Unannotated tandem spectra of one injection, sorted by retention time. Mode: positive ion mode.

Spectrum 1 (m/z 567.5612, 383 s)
107.9636 12
226.9508 20
259.0290 11
288.9208 14
294.9392 11
313.2579 11
317.2148 11
372.1533 11
389.6592 13
430.9111 16
455.3034 13
479.8398 12
499.3214 12
507.0120 13
564.3500 12
564.4425 12
565.2451 100
565.3478 12

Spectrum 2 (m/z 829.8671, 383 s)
190.0413 71
275.9895 63
331.1478 59
346.0933 68
404.2121 63
567.2020 66
571.0519 76
616.7529 63
631.7571 62
692.0479 63
710.3685 60
716.8149 97
765.7474 72
776.4503 59
782.2498 75
786.6581 100
827.4586 63
827.5638 60

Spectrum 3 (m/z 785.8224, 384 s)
158.9657 68
265.1787 74
269.9503 65
362.9179 77
420.1852 65
468.8538 70
500.1488 68
559.2072 77
572.8317 93
587.2661 72
629.7631 79
645.8691 67
676.7849 68
691.0484 82
693.4147 100
761.7495 65
764.3879 93
771.2581 77

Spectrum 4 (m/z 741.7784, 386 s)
194.0980 60
226.9481 65
319.2241 60
328.2245 61
332.9750 64
347.2197 75
351.0941 68
371.1638 77
413.2718 64
447.0575 64
558.9063 63
656.2320 60
678.7209 60
698.9278 60
721.7850 63
738.4999 100
739.4641 79
740.2489 72

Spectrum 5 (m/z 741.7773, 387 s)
65.9993 70
122.0650 68
217.0884 73
233.0662 85
259.9395 73
288.9211 68
322.9217 85
347.1856 73
403.2409 70
471.1060 68
524.6599 85
565.7770 67
591.2855 80
612.7670 100
668.1836 72
683.8596 75
688.7493 80
709.2293 77

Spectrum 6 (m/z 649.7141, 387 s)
181.0515 87
220.9283 91
226.9552 87
264.7158 87
278.2821 70
301.1358 70
374.8687 70
379.9016 74
498.8773 78
530.8127 100
547.8131 74
548.8382 80
569.2706 70
577.3129 74
584.8292 91
592.2827 80
607.0175 93
613.1808 69

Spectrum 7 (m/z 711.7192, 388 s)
158.9606 84
213.0671 80
239.9514 71
372.8795 84
382.2128 82
390.8743 69
409.9334 71
412.8271 69
419.1950 96
526.7632 67
570.7576 75
577.1025 87
605.9051 100
606.2921 71
613.6835 89
627.1946 67
635.1682 73
640.4549 73

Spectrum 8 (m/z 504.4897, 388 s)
121.0799 41
172.0678 41
188.0962 46
211.1140 50
232.0951 42
259.1125 43
263.1382 45
272.9536 50
289.1884 50
362.8235 46
365.8430 50
381.1844 77
381.2448 44
416.1775 63
421.2182 100
433.7496 42
496.2630 46
501.2822 45

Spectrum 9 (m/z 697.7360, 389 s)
135.0541 69
139.1735 86
303.1173 78
392.2135 69
410.2553 68
419.1768 73
465.2157 73
469.8409 80
543.0862 81
586.2585 81
597.3367 83
598.2404 86
610.2813 69
622.2750 73
623.2979 76
629.3018 86
693.5927 85
695.4302 100

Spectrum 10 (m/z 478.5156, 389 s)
96.9246 58
115.0736 61
160.9233 73
199.0554 74
211.0280 100
299.1739 60
315.2226 60
329.2029 60
351.1708 56
432.1261 56
434.2551 64
435.2656 58
448.8976 60
449.2797 88
456.2421 62
456.7480 75
475.8032 68
476.3035 91

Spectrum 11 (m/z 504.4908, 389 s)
173.0007 90
229.0762 72
235.0874 83
243.1085 86
308.8605 81
339.9497 81
356.9117 83
359.2123 76
380.9491 78
419.2882 81
420.2871 76
421.2174 76
422.2434 97
438.1864 100
463.2735 86
470.7686 74
483.3331 88
499.1790 79

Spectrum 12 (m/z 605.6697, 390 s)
124.0093 93
140.1422 88
157.1066 75
220.0267 69
226.9534 79
334.9088 81
344.8944 70
348.2432 73
356.2162 84
381.2928 100
426.2553 76
481.1564 67
534.8121 81
538.2597 67
546.6760 67
550.9833 75
581.9296 76
602.4376 75

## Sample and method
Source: Cyanobacteria
Acquired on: maXis
Preparation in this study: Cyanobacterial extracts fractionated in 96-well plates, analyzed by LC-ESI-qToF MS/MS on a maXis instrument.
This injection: method: LC-ESI-qToF MS/MS, maXis
Project: Cyanobacteria
Accession: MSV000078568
